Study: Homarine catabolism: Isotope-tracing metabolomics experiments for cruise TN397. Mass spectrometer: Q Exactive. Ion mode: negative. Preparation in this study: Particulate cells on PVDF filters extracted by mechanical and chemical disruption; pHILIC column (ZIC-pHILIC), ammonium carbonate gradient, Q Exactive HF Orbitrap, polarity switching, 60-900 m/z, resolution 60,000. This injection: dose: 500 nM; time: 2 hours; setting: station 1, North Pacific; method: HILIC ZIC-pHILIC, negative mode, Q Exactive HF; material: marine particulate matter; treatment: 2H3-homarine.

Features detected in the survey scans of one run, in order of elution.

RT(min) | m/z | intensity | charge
3.72 | 124.002 | 4.0e4 | -
3.74 | 158.046 | 1.1e5 | -
3.74 | 293.176 | 9.0e4 | -
3.74 | 197.082 | 8.9e4 | -
3.74 | 111.008 | 4.8e4 | -
3.75 | 80.024 | 5.6e4 | -
3.75 | 112.059 | 4.2e4 | -
3.77 | 61.036 | 1.3e5 | -
3.77 | 94.004 | 6.7e4 | -
3.78 | 61.037 | 8.8e4 | -
3.78 | 96.044 | 5.9e4 | -
3.78 | 222.970 | 5.3e4 | -
3.78 | 473.282 | 5.0e4 | -
3.78 | 249.098 | 5.0e4 | -
3.78 | 91.039 | 4.5e4 | -
3.80 | 101.034 | 5.4e4 | -
3.81 | 249.045 | 4.1e4 | -
3.83 | 147.055 | 5.9e4 | -
3.83 | 238.128 | 5.3e4 | -
3.84 | 61.027 | 1.3e5 | -
3.84 | 208.612 | 3.9e4 | -
3.86 | 215.092 | 2.2e5 | -
3.86 | 61.003 | 1.2e5 | -
3.86 | 63.991 | 4.6e4 | -
3.86 | 79.956 | 4.4e4 | -
3.88 | 115.006 | 5.1e4 | -
3.89 | 137.071 | 4.2e4 | -
3.91 | 211.097 | 2.6e5 | -
3.92 | 208.110 | 1.1e5 | -
3.92 | 68.024 | 8.1e4 | -
3.92 | 96.019 | 7.4e4 | -
3.92 | 83.043 | 6.5e4 | -
3.92 | 229.084 | 4.3e4 | -
3.94 | 125.071 | 7.1e4 | -
3.94 | 146.054 | 5.6e4 | -
3.94 | 137.054 | 4.4e4 | -
3.94 | 72.016 | 4.3e4 | -
3.95 | 176.057 | 7.0e4 | -
3.97 | 134.046 | 4.4e4 | -
3.97 | 119.048 | 3.8e4 | -
3.98 | 61.001 | 3.7e5 | -
3.98 | 172.957 | 1.0e5 | -
3.98 | 213.089 | 7.6e4 | -
3.98 | 249.178 | 5.0e4 | -
3.98 | 93.019 | 4.7e4 | -
4.00 | 61.006 | 7.4e4 | -
4.00 | 152.082 | 4.6e4 | -
4.01 | 214.081 | 1.2e5 | -
4.01 | 80.024 | 9.6e4 | -
4.01 | 117.045 | 6.5e4 | -
4.01 | 112.014 | 6.4e4 | -
4.01 | 110.024 | 6.4e4 | -
4.01 | 146.046 | 5.8e4 | -
4.01 | 143.082 | 5.2e4 | -
4.01 | 139.062 | 5.2e4 | -
4.01 | 128.009 | 3.8e4 | -
4.03 | 248.767 | 6.8e4 | -
4.03 | 136.948 | 5.0e4 | -
4.04 | 227.202 | 5.6e4 | -
4.06 | 199.170 | 7.4e4 | -
4.06 | 169.051 | 7.3e4 | -
4.06 | 132.039 | 5.8e4 | -
4.06 | 201.089 | 5.7e4 | -
4.06 | 221.155 | 5.6e4 | -
4.07 | 228.089 | 8.9e4 | -
4.07 | 143.035 | 6.0e4 | -
4.07 | 91.039 | 5.3e4 | -
4.12 | 61.115 | 2.2e5 | -
4.15 | 211.946 | 6.4e4 | -
4.15 | 126.030 | 5.6e4 | -
4.16 | 129.055 | 5.9e4 | -
4.19 | 62.991 | 7.5e4 | -
4.19 | 311.169 | 5.0e4 | -
4.21 | 85.028 | 3.1e5 | -
4.21 | 249.098 | 5.7e4 | -
4.22 | 63.991 | 3.4e5 | -
4.22 | 209.949 | 3.1e5 | -
4.22 | 62.984 | 2.1e5 | -
4.22 | 146.965 | 1.7e5 | -
4.22 | 273.077 | 1.2e5 | -
4.22 | 129.018 | 1.0e5 | -
4.22 | 213.074 | 9.4e4 | -
4.22 | 68.024 | 8.5e4 | -
4.22 | 83.043 | 6.2e4 | -
4.25 | 205.159 | 1.8e5 | -
4.25 | 227.105 | 5.3e4 | -
4.25 | 112.014 | 5.2e4 | -
4.27 | 82.960 | 8.8e4 | -
4.27 | 99.055 | 5.8e4 | -
4.30 | 73.028 | 4.7e5 | -
4.30 | 78.918 | 6.4e4 | -
4.32 | 199.170 | 6.1e4 | -
4.33 | 76.987 | 4.5e5 | -
4.33 | 166.062 | 1.1e5 | -
4.33 | 178.073 | 8.3e4 | -
4.33 | 137.071 | 8.2e4 | -
4.33 | 115.014 | 4.7e4 | -
4.35 | 61.027 | 1.1e5 | -
4.35 | 93.019 | 5.2e4 | -
4.36 | 115.006 | 5.1e4 | -
4.36 | 151.070 | 4.0e4 | -
4.38 | 152.082 | 5.4e4 | -
4.39 | 80.916 | 7.8e4 | -
4.39 | 96.019 | 6.4e4 | -
4.39 | 126.066 | 5.0e4 | -
4.41 | 114.935 | 1.8e5 | -
4.42 | 215.100 | 7.1e4 | -
4.42 | 85.003 | 6.5e4 | -
4.44 | 95.979 | 4.5e5 | -
4.44 | 61.037 | 8.1e4 | -
4.44 | 131.061 | 5.6e4 | -
4.45 | 213.073 | 9.1e4 | -
4.45 | 68.024 | 7.6e4 | -
4.45 | 129.030 | 4.8e4 | -
4.47 | 151.050 | 7.3e4 | -
4.47 | 228.070 | 4.2e4 | -
4.48 | 176.057 | 8.1e4 | -
4.48 | 211.073 | 7.6e4 | -
4.48 | 139.062 | 6.9e4 | -
4.48 | 100.003 | 6.5e4 | -
4.48 | 112.059 | 5.1e4 | -
4.48 | 237.089 | 4.9e4 | -
4.50 | 249.098 | 7.5e4 | -
4.50 | 119.048 | 5.0e4 | -
4.50 | 197.082 | 4.8e4 | -
4.50 | 61.008 | 4.4e4 | -
4.51 | 161.046 | 2.0e5 | -
4.51 | 122.071 | 1.2e5 | -
4.51 | 154.061 | 6.7e4 | -
4.51 | 200.057 | 5.7e4 | -
4.51 | 187.098 | 5.5e4 | -
4.51 | 227.105 | 5.4e4 | -
4.51 | 97.051 | 5.3e4 | -
4.51 | 241.084 | 4.7e4 | -
4.51 | 108.032 | 4.7e4 | -
4.53 | 89.013 | 2.6e5 | -
4.53 | 210.078 | 1.5e5 | -
4.53 | 187.073 | 1.4e5 | -
4.53 | 158.072 | 1.4e5 | -
4.53 | 117.020 | 1.1e5 | -
4.53 | 155.036 | 1.1e5 | -
4.53 | 110.071 | 9.2e4 | -
4.53 | 173.057 | 7.8e4 | -
4.53 | 179.093 | 7.2e4 | -
4.53 | 178.062 | 6.8e4 | -
4.53 | 218.104 | 6.6e4 | -
4.53 | 134.054 | 6.0e4 | -
4.57 | 115.075 | 3.4e5 | -
4.57 | 227.202 | 5.3e4 | -
4.57 | 235.954 | 4.6e4 | -
4.59 | 61.018 | 4.0e5 | -
4.59 | 249.178 | 6.0e4 | -
4.59 | 154.947 | 5.6e4 | -
4.60 | 105.982 | 5.4e4 | -
4.60 | 106.097 | 4.8e4 | -
4.65 | 164.071 | 8.4e4 | -
4.65 | 108.032 | 5.8e4 | -
4.65 | 93.018 | 4.4e4 | -
4.67 | 96.959 | 2.1e5 | -
4.68 | 115.006 | 6.1e4 | -
4.70 | 95.979 | 4.7e5 | -
4.70 | 224.094 | 5.3e4 | -
4.71 | 172.070 | 4.9e4 | -
4.71 | 107.060 | 4.4e4 | -
4.73 | 169.051 | 1.0e5 | -
4.74 | 213.089 | 1.6e5 | -
4.74 | 139.050 | 1.3e5 | -
4.74 | 95.060 | 1.3e5 | -
4.74 | 166.062 | 1.2e5 | -
4.74 | 179.057 | 1.2e5 | -
4.74 | 139.062 | 8.2e4 | -
4.74 | 131.043 | 7.5e4 | -
4.74 | 164.065 | 6.4e4 | -
4.74 | 158.054 | 6.0e4 | -
4.74 | 242.105 | 5.7e4 | -
4.74 | 215.105 | 5.5e4 | -
4.74 | 165.041 | 4.6e4 | -
4.74 | 199.062 | 4.5e4 | -
4.74 | 135.038 | 4.1e4 | -
4.74 | 106.020 | 3.8e4 | -
4.76 | 104.024 | 1.9e5 | -
4.76 | 155.036 | 1.0e5 | -
4.76 | 191.057 | 8.5e4 | -
4.76 | 201.089 | 7.7e4 | -
4.76 | 97.003 | 7.0e4 | -
4.76 | 137.054 | 6.7e4 | -
4.76 | 96.019 | 6.4e4 | -
4.76 | 119.048 | 5.6e4 | -
4.76 | 136.948 | 5.0e4 | -
4.76 | 153.066 | 5.0e4 | -
4.76 | 151.070 | 4.8e4 | -
4.76 | 160.070 | 4.4e4 | -
4.77 | 214.080 | 9.7e4 | -
4.77 | 170.996 | 6.5e4 | -
4.77 | 170.047 | 6.1e4 | -
4.77 | 192.089 | 5.2e4 | -
4.77 | 108.045 | 4.8e4 | -
4.79 | 132.039 | 8.4e4 | -
4.79 | 112.014 | 7.8e4 | -
4.79 | 134.054 | 6.7e4 | -
